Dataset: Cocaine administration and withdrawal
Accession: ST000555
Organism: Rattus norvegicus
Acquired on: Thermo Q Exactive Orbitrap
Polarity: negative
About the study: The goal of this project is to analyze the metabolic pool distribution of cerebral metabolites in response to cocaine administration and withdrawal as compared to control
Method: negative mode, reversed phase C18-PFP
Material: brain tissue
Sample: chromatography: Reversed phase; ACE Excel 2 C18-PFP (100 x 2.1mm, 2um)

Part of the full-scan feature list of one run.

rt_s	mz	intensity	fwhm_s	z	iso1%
115	691.2	6.5e3	2	-	-
115	309.2	6.0e3	4	-	-
115	646.9	6.0e3	3	-	-
115	737.3	5.5e3	4	1	76
115	278.1	5.4e3	3	-	-
115	704.2	5.4e3	7	-	-
116	322.1	3.1e4	1	1	26
116	516.3	2.1e4	2	-	-
116	683.1	1.9e4	2	1	38
116	328.9	1.7e4	1	1	26
116	351.2	1.4e4	2	-	-
116	517.3	1.3e4	2	1	54
116	147.1	1.1e4	2	-	-
116	326.2	8.3e3	2	-	-
116	375.1	8.3e3	2	-	-
116	438.3	8.1e3	2	-	-
116	572.2	7.5e3	2	-	-
116	259.1	7.1e3	4	1	30
116	939.9	6.4e3	2	1	82
116	912.1	6.2e3	6	-	-
116	328.2	5.7e3	2	-	-
116	449.2	5.6e3	3	1	47
116	945.4	5.5e3	4	-	-
116	563.2	5.4e3	2	-	-
116	293.1	2.0e4	2	-	-
116	194.2	6.2e3	3	-	-
116	356.2	6.0e3	2	-	-
116	244.2	5.9e3	4	-	-
116	406.2	5.3e3	6	-	-
117	434.1	3.0e4	2	1	30
117	387.1	1.6e4	2	-	-
117	222.0	3.2e4	2	1	18
117	178.1	1.3e4	2	-	-
118	995.6	5.3e3	3	1	58
118	980.1	5.3e3	2	-	-
118	724.5	3.5e4	3	-	-
118	361.1	2.9e4	2	1	16
118	266.0	2.0e4	2	1	25
118	842.3	6.3e3	5	-	-
118	575.1	5.8e3	4	-	-
118	789.4	5.4e3	2	1	60
118	306.1	5.2e3	2	-	-
119	319.1	1.2e4	3	1	20
119	129.1	8.8e3	3	-	-
119	300.2	6.8e3	2	-	-
119	411.1	7.1e3	2	1	32
120	194.0	3.7e4	2	1	16
120	477.2	1.4e4	2	1	23
120	702.3	8.0e3	4	-	-
120	875.9	5.7e3	2	-	-
120	592.2	1.9e4	2	1	30
120	879.2	5.3e3	3	1	69
121	475.2	1.3e4	2	1	34
121	637.3	9.0e3	2	-	-
121	961.4	7.6e3	4	-	-
121	178.1	1.1e4	2	-	-
122	416.1	2.9e4	2	1	28
122	175.1	1.7e4	2	-	-
122	174.1	1.3e4	2	-	-
122	173.0	3.5e4	2	-	-
122	331.1	3.3e4	2	1	31
122	311.2	1.0e4	2	-	-
122	406.2	1.0e4	2	1	37
122	135.0	5.9e3	10	-	-
122	810.2	5.3e3	3	-	-
123	754.1	2.4e4	2	1	35
123	493.9	1.6e4	2	1	30
123	438.1	1.1e4	2	-	-
123	179.1	8.9e3	2	-	-
123	337.1	2.9e4	2	1	20
123	540.2	2.8e4	2	1	27
123	411.2	2.5e4	2	1	26
123	776.5	2.2e4	3	-	-
123	930.1	1.8e4	3	-	-
123	430.2	5.4e3	2	-	-
123	286.3	5.4e3	3	-	-
124	182.1	2.0e4	2	-	-
124	616.2	1.1e4	2	-	-
124	138.1	5.5e3	3	-	-
124	680.3	3.7e4	2	1	35
124	502.0	1.1e4	2	1	49
124	129.0	9.7e3	2	-	-
124	549.2	1.7e4	3	1	36
124	395.2	1.2e4	1	-	-
124	702.3	7.2e3	2	-	-
125	672.1	1.2e4	3	-	-
125	434.2	7.8e3	2	-	-
125	221.2	6.4e3	3	-	-
125	677.2	1.1e4	2	1	41
125	886.2	7.0e3	4	-	-
125	424.1	5.3e3	2	-	-
126	652.9	3.4e4	2	1	36
126	689.8	1.9e4	3	1	39
126	181.1	1.4e4	2	-	-
126	236.1	1.4e4	3	-	-
126	864.1	1.3e4	2	-	-
126	865.1	1.3e4	2	1	38
126	675.2	1.3e4	4	1	65
126	537.1	1.1e4	2	-	-
126	164.1	1.0e4	3	-	-
126	688.9	8.3e3	3	-	-
126	399.1	7.4e3	2	-	-
126	485.3	7.2e3	2	-	-
126	260.1	3.1e4	2	1	16
126	689.5	2.3e4	3	-	-
126	348.1	8.2e3	3	-	-
126	212.1	7.2e3	3	-	-
126	869.1	5.4e3	4	1	44
127	652.3	6.0e3	2	-	-
127	577.2	5.2e3	5	-	-
127	551.2	2.1e4	2	-	-
127	545.0	1.4e4	1	-	-
127	845.2	7.8e3	1	-	-
127	201.2	5.2e3	3	-	-
128	598.0	4.4e4	1	1	29
128	875.0	3.8e4	3	1	30
128	743.9	2.5e4	1	1	54
128	684.1	2.4e4	2	1	42
128	637.3	1.7e4	5	-	-
128	737.4	9.5e3	2	-	-
128	392.2	8.8e3	2	-	-
128	946.1	8.7e3	2	-	-
128	613.2	8.0e3	2	-	-
128	617.1	7.5e3	1	-	-
128	342.2	6.7e3	2	1	28
128	662.9	5.5e3	3	-	-
128	257.3	5.4e3	5	-	-
128	720.3	5.3e3	5	-	-
128	795.9	3.6e4	2	1	60
128	194.1	3.4e4	2	-	-
128	241.2	2.6e4	2	-	-
128	798.0	2.2e4	2	1	25
128	387.1	1.8e4	2	1	21
128	315.3	1.7e4	2	-	-
128	481.2	1.3e4	1	1	27
128	378.1	1.3e4	2	-	-
128	721.2	1.2e4	2	-	-
128	394.2	1.1e4	3	-	-
128	524.1	1.1e4	5	-	-
128	587.3	1.0e4	3	-	-
128	618.3	9.2e3	2	1	38
128	752.4	8.4e3	4	-	-
128	906.1	8.3e3	4	-	-
128	454.1	8.3e3	3	-	-
128	884.2	8.1e3	5	-	-
128	958.1	7.1e3	3	1	72
128	734.2	7.0e3	3	-	-
128	372.3	6.2e3	3	-	-
128	253.1	2.7e4	2	1	26
128	751.8	2.3e4	2	1	41
128	726.4	1.9e4	2	-	-
128	625.9	1.6e4	2	1	31
128	858.3	1.6e4	2	-	-
128	664.3	1.4e4	3	-	-
128	879.4	1.3e4	3	1	76
128	774.2	1.1e4	4	-	-
128	455.3	1.0e4	2	-	-
128	658.0	9.7e3	3	-	-
128	657.1	8.8e3	2	-	-
128	523.4	8.8e3	4	-	-
128	309.1	8.8e3	2	-	-
128	276.2	7.5e3	3	-	-
128	802.1	6.9e3	2	1	56
128	369.2	6.7e3	2	-	-
128	602.5	6.6e3	4	-	-
128	270.3	6.6e3	3	-	-
128	489.2	6.5e3	5	-	-
128	835.9	5.3e3	3	-	-
129	603.9	3.6e4	2	1	46
129	647.4	3.3e4	1	-	-
129	438.2	1.3e4	2	-	-
129	597.2	1.2e4	2	-	-
129	596.2	1.2e4	2	-	-
129	278.2	9.2e3	2	-	-
129	670.1	8.9e3	3	-	-
129	231.1	8.4e3	2	-	-
129	472.3	8.4e3	3	-	-
129	692.0	8.1e3	3	-	-
129	874.2	8.0e3	3	-	-
129	306.2	7.6e3	4	-	-
129	386.3	7.5e3	3	-	-
129	954.1	6.5e3	4	-	-
129	625.4	6.4e3	2	-	-
129	534.4	5.8e3	2	-	-
129	612.1	5.8e3	4	-	-
129	731.3	4.2e4	4	1	37
129	275.2	1.9e4	3	-	-
129	645.5	1.9e4	2	1	35
129	588.1	1.3e4	3	1	37
129	314.2	1.2e4	2	-	-
129	854.3	1.2e4	2	1	63
129	463.3	9.6e3	3	-	-
129	761.1	9.5e3	3	-	-
129	235.2	9.4e3	4	-	-
129	97.0	9.2e3	2	-	-
129	316.2	9.1e3	2	-	-
129	303.3	7.9e3	2	-	-
129	620.2	7.6e3	5	-	-
129	813.2	6.5e3	4	-	-
129	470.2	6.4e3	6	-	-
129	522.3	6.4e3	3	-	-
129	603.1	6.2e3	4	-	-
129	335.2	6.0e3	2	-	-
129	558.2	5.7e3	4	-	-
129	589.1	5.3e3	3	-	-
130	549.2	4.5e4	2	1	30
130	473.2	3.6e4	2	1	34
130	434.2	3.2e4	2	1	38
130	640.3	1.9e4	2	1	62
130	642.3	1.7e4	2	-	-
130	705.8	1.3e4	2	1	49
130	615.2	1.1e4	4	-	-
130	854.0	9.2e3	3	-	-
130	680.1	9.0e3	3	-	-
130	654.3	9.0e3	3	-	-
130	398.2	8.8e3	3	-	-
130	850.3	8.7e3	2	1	54
130	245.2	8.4e3	2	-	-
130	591.3	7.2e3	3	-	-
130	915.1	6.8e3	4	-	-
130	561.2	6.4e3	2	-	-
130	705.0	6.4e3	3	-	-
130	457.2	6.4e3	3	-	-
130	183.2	6.4e3	8	-	-
130	476.2	5.2e3	4	-	-
130	495.3	2.2e4	3	1	25
130	340.1	2.1e4	2	1	30
130	844.2	1.7e4	3	1	44
130	349.2	1.6e4	3	-	-
130	355.2	1.4e4	1	-	-
130	611.0	1.3e4	2	-	-
130	543.2	1.2e4	3	-	-
130	467.0	9.0e3	2	-	-
130	700.4	8.2e3	3	-	-
130	717.3	8.2e3	5	-	-
130	116.1	7.9e3	2	-	-
130	583.1	7.7e3	4	-	-
130	560.2	7.7e3	3	-	-
130	195.2	7.6e3	4	-	-
130	843.4	7.0e3	4	-	-
130	870.2	6.9e3	3	-	-
130	810.7	6.7e3	5	-	-
130	450.2	6.7e3	2	-	-
130	586.3	6.5e3	4	-	-
130	761.4	6.3e3	3	-	-
130	661.4	6.2e3	5	-	-
130	837.2	6.0e3	5	-	-
130	979.0	5.6e3	3	1	44
130	929.3	5.3e3	6	-	-
130	427.2	4.3e4	2	1	44
130	178.1	2.5e4	2	1	18
130	374.1	1.8e4	2	-	-
130	376.2	1.4e4	2	1	26
130	302.2	1.2e4	2	-	-
130	443.3	1.2e4	2	-	-
130	324.3	1.0e4	2	-	-
130	667.1	9.8e3	3	-	-
130	339.3	9.4e3	3	-	-
130	527.1	8.4e3	3	1	38
130	192.1	8.4e3	2	-	-
130	388.3	8.2e3	2	-	-
130	612.5	7.9e3	3	-	-
130	312.2	6.9e3	2	-	-
130	877.4	6.8e3	2	-	-
130	836.6	6.6e3	3	-	-
130	298.2	6.2e3	5	-	-
130	256.3	6.1e3	2	-	-
130	673.1	5.9e3	4	-	-
130	534.0	5.9e3	4	-	-
130	868.1	5.7e3	3	-	-
130	371.3	5.6e3	3	-	-
130	706.2	5.3e3	4	-	-
130	773.4	5.3e3	3	-	-
130	900.7	5.2e3	4	-	-
130	806.4	5.2e3	5	-	-
130	957.2	5.2e3	2	-	-
131	551.3	3.9e4	2	-	-
131	859.2	3.0e4	2	1	63
131	301.1	2.4e4	3	-	-
131	552.3	2.3e4	2	1	36
131	445.1	2.2e4	3	1	32
131	724.2	1.6e4	2	1	37
131	562.2	1.5e4	2	1	57
131	655.2	1.5e4	2	-	-
131	444.2	1.3e4	2	-	-
131	875.1	1.1e4	3	1	50
131	763.4	1.1e4	2	-	-
131	162.1	9.3e3	3	-	-
131	281.2	9.1e3	2	-	-
131	631.9	8.5e3	2	-	-
131	350.2	8.1e3	4	-	-
131	630.4	8.0e3	3	-	-
131	802.4	7.4e3	2	-	-
131	578.4	7.3e3	3	-	-
131	653.2	7.2e3	4	-	-
131	862.2	6.4e3	3	-	-
131	464.9	6.3e3	2	-	-
131	907.3	6.3e3	2	-	-
131	381.3	6.1e3	4	-	-
131	405.2	5.8e3	5	-	-
131	883.5	5.7e3	3	-	-
131	535.0	5.7e3	3	-	-
131	174.1	5.7e3	2	-	-
131	331.2	5.3e3	5	-	-
131	222.1	3.3e4	2	1	21
131	504.9	1.2e4	3	-	-
131	330.1	1.2e4	3	-	-
131	864.3	8.4e3	2	-	-
131	669.1	7.3e3	4	-	-
131	520.3	7.2e3	6	-	-
131	665.1	7.2e3	5	-	-
131	694.3	6.8e3	1	-	-
131	766.5	6.7e3	2	-	-
131	582.0	6.6e3	2	-	-
131	265.2	6.1e3	2	-	-
131	760.1	5.5e3	4	-	-
131	483.1	5.2e3	3	-	-
132	258.1	4.2e4	2	1	20
132	502.2	5.7e3	6	-	-
132	886.1	5.4e3	4	-	-
132	420.2	1.6e4	2	1	40
132	288.2	1.2e4	3	-	-
132	765.6	6.9e3	3	-	-
133	297.1	1.5e4	2	-	-
133	660.3	8.3e3	4	-	-
133	654.0	8.8e3	1	-	-
133	218.1	6.0e3	4	-	-
133	713.0	6.0e3	3	-	-
134	227.1	8.3e3	3	-	-
134	866.3	1.5e4	5	-	-
134	461.2	1.3e4	2	1	34
134	399.2	6.8e3	3	-	-
134	776.0	5.4e3	6	1	67
135	866.5	2.4e4	2	-	-
135	414.1	2.3e4	2	1	36
135	373.1	1.7e4	2	-	-
135	458.1	1.2e4	2	1	37
135	460.2	1.1e4	3	-	-
135	888.5	5.4e3	3	-	-
135	608.0	3.0e4	2	1	27
135	358.0	2.0e4	2	-	-
135	367.2	1.5e4	2	1	22
135	122.0	1.3e4	2	-	-
135	380.1	6.9e3	2	-	-
135	936.0	5.5e3	5	1	58
135	326.2	1.3e4	2	1	31
135	500.0	1.2e4	2	1	45
135	521.2	1.1e4	2	-	-
135	576.1	6.6e3	3	-	-
135	289.1	5.9e3	2	1	29
136	282.2	4.1e4	2	1	20
136	192.1	1.0e4	2	-	-
136	271.2	8.9e3	2	-	-
136	411.2	7.5e3	2	-	-
136	727.3	7.3e3	2	-	-
136	455.2	6.9e3	2	-	-
136	592.3	5.5e3	3	-	-
136	971.5	5.3e3	3	-	-
137	784.2	3.3e4	2	1	44
137	423.2	2.0e4	2	1	29
137	311.2	1.8e4	2	-	-
137	806.0	9.5e3	3	-	-
137	580.2	5.8e3	3	-	-
137	600.2	5.4e3	3	1	63
137	332.2	1.4e4	2	1	32
137	384.2	9.2e3	2	-	-
137	269.2	6.3e3	3	-	-
137	932.8	5.6e3	5	1	73
138	255.2	1.9e4	2	-	-
138	425.2	7.1e3	2	-	-
138	932.2	1.1e4	2	-	-
138	417.2	7.6e3	3	-	-
138	329.3	6.4e3	1	-	-
139	299.1	9.9e3	3	-	-
139	827.0	9.6e3	2	-	-
139	787.2	8.8e3	2	-	-
139	506.2	6.2e3	3	-	-
139	358.0	1.3e4	2	-	-
139	657.8	9.2e3	1	1	57
139	398.1	7.4e3	2	-	-
139	312.1	7.0e3	4	-	-
139	696.5	6.4e3	2	-	-
139	538.1	6.3e3	2	-	-
139	253.2	6.1e3	5	-	-
139	162.0	5.3e3	2	-	-
140	258.1	3.0e4	2	1	17
140	233.1	1.9e4	2	1	12
140	608.2	1.5e4	2	1	20
140	244.1	5.7e3	4	-	-
140	630.2	5.3e3	4	-	-
141	666.2	7.9e3	3	1	55
141	977.3	5.2e3	4	1	58
141	477.2	2.7e4	2	1	24
142	248.0	2.3e4	2	-	-
142	971.6	8.4e3	3	1	46
142	668.0	2.3e4	2	-	-
142	204.0	9.4e3	2	-	-
142	330.2	9.2e3	3	1	26
142	963.4	8.4e3	3	1	79
142	709.4	5.3e3	9	1	45
